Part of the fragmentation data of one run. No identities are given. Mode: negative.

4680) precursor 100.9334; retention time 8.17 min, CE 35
[57.0342,33]
[83.9308,71]
[92.9840,29]
[100.9334,100]

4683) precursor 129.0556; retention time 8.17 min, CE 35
[61.9880,13]
[85.0291,7]
[97.9310,13]
[98.9389,100]

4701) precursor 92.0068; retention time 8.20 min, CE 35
[59.4995,100]
[64.4928,81]
[64.9377,90]
[66.8227,98]
[75.1782,93]
[82.1217,91]

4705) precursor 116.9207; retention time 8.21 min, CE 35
[73.0292,4]
[99.9255,100]
[100.9256,2]

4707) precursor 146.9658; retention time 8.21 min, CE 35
[61.9165,2]
[61.9881,100]
[62.0320,2]
[62.0757,3]
[82.9586,2]
[102.9318,4]
[108.0252,2]
[136.1071,2]
[142.0816,2]

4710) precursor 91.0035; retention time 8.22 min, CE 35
[51.8893,79]
[51.9012,100]
[51.9025,79]
[63.4765,79]
[73.0138,86]
[78.1646,89]

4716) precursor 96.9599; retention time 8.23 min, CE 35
[50.9347,2]
[78.9588,34]
[79.9570,50]
[96.9598,100]

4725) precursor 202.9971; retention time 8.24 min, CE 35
[79.9571,24]
[95.9918,21]
[107.0374,33]
[123.0449,28]
[149.9651,37]
[149.9812,50]
[150.0139,35]
[170.9993,100]
[180.9836,29]
[188.9842,24]

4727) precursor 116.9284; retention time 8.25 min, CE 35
[73.0291,5]
[99.9255,100]
[100.9257,3]
[116.9282,85]

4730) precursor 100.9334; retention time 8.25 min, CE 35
[68.0832,28]
[76.0222,28]
[83.9305,72]
[100.9333,100]

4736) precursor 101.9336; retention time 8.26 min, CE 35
[50.6358,98]
[61.5791,90]
[72.3031,92]
[77.3645,92]
[86.0278,91]
[93.8882,100]

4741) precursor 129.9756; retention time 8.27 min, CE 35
[61.9880,100]
[88.0402,5]
[100.9334,6]

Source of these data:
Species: Homo sapiens
Acquired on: Thermo Fusion Tribrid Orbitrap
Material: colon biopsy
Treatment: after FMT-AID
Clinical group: ulcerative colitis
This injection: factor: Post-FMT; sample source: Biopsy; chromatography: Reversed phase; ACQUITY UPLC CSH C18 (100 x 1 mm, 1.7 um)
Data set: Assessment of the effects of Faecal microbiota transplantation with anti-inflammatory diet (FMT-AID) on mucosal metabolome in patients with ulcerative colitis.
